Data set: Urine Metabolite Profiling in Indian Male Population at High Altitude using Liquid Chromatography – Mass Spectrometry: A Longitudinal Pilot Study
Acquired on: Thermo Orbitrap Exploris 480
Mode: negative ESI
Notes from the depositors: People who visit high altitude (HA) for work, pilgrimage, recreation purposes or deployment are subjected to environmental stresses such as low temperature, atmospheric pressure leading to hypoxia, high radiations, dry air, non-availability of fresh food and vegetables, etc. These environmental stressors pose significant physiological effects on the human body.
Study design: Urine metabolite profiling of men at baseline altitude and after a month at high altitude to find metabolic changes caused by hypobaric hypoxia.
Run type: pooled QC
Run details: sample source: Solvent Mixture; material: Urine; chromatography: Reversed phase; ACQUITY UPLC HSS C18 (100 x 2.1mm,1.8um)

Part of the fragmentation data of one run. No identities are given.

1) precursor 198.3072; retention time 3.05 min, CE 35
质荷比	相对强度
162.8386	9999
160.8416	3206
74.0244	322
131.0345	282

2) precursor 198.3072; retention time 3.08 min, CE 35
质荷比	相对强度
162.8385	9999
160.8416	3669
74.0245	412
136.0763	282
131.0346	281

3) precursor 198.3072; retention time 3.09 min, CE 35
质荷比	相对强度
162.8386	9999
160.8416	3777
74.0245	540
131.0344	388
136.0764	295
163.8389	249

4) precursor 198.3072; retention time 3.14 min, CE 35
质荷比	相对强度
162.8386	9999
160.8415	3862
74.0246	247
136.0762	228

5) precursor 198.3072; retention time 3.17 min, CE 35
质荷比	相对强度
162.8386	9999
160.8416	3781
136.0763	294
163.8388	241
74.0245	221

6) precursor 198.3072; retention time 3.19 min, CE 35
质荷比	相对强度
162.8386	9999
160.8416	4067
136.0762	321
74.0244	210

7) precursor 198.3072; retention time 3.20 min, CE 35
质荷比	相对强度
162.8385	9999
160.8416	4149
136.0762	475
74.0244	284
163.8389	204

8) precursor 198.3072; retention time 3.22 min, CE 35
质荷比	相对强度
162.8386	9999
160.8416	3735
136.0764	556
74.0245	339

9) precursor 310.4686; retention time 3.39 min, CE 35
质荷比	相对强度
230.0120	9999
150.0556	7856
231.0156	967
151.0593	663
79.9573	280

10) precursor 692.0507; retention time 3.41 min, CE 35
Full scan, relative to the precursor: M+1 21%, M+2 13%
质荷比	相对强度
230.0120	9999
231.0156	672
150.0554	660

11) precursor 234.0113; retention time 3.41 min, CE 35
质荷比	相对强度
153.0553	9999
153.0189	5761
151.0590	4941
79.9571	1304
154.0587	779
150.0556	698
96.9597	632
203.0015	556
109.0291	473
138.0319	456
154.0222	405
152.0612	315
234.0151	291
81.9531	218

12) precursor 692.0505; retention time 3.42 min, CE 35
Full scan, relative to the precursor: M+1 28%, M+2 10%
质荷比	相对强度
230.0120	9999
150.0556	701
231.0154	666

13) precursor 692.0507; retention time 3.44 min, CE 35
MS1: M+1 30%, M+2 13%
质荷比	相对强度
230.0119	9999
231.0153	636
150.0555	609

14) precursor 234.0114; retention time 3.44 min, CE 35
质荷比	相对强度
153.0553	9999
151.0590	4780
153.0188	4758
79.9571	1241
154.0585	918
203.0016	577
150.0556	550
96.9597	529
154.0222	479
138.0317	455
234.0141	435
109.0291	378
152.0604	289

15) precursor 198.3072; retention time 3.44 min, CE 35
质荷比	相对强度
162.8385	9999
160.8416	3808
163.8390	208

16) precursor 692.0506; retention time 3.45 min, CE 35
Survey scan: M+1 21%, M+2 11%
质荷比	相对强度
230.0119	9999
231.0153	709
150.0554	693

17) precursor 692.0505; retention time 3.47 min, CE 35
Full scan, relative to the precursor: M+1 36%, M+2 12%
质荷比	相对强度
230.0120	9999
226.3944	950
231.0155	815
150.0555	753
226.3778	315

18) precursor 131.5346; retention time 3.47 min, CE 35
质荷比	相对强度
87.0448	9999
88.0482	568

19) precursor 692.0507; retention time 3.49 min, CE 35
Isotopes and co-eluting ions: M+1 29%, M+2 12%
质荷比	相对强度
230.0120	9999
231.0155	702
150.0554	696

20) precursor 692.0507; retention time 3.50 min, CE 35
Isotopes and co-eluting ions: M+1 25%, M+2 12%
质荷比	相对强度
230.0120	9999
231.0155	719
150.0554	679

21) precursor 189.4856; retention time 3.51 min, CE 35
质荷比	相对强度
109.0292	9999
79.9571	947
110.0325	604

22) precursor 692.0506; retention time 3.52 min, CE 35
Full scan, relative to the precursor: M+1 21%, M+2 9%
质荷比	相对强度
230.0120	9999
150.0555	687
231.0156	531

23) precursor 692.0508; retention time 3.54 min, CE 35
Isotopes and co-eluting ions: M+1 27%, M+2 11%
质荷比	相对强度
230.0120	9999
231.0153	805
150.0555	734

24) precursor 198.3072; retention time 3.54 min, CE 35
质荷比	相对强度
162.8386	9999
160.8415	3572
74.0245	265
163.8389	251
155.1076	221

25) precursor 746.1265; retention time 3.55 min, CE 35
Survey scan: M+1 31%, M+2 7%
质荷比	相对强度
230.0120	9999
150.0555	744
231.0155	718

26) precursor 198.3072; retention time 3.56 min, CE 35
质荷比	相对强度
162.8386	9999
160.8416	3780

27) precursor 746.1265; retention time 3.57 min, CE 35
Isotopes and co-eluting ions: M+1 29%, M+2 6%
质荷比	相对强度
230.0120	9999
150.0555	737
231.0154	647
226.3836	590

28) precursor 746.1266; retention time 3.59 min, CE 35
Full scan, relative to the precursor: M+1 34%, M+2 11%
质荷比	相对强度
230.0120	9999
231.0154	718
150.0555	670

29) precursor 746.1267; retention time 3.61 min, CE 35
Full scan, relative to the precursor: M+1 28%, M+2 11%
质荷比	相对强度
230.0120	9999
150.0554	734
231.0155	624

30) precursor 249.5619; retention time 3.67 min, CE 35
质荷比	相对强度
135.0309	9999
169.0138	718
136.0342	471
177.0412	273
149.0465	218
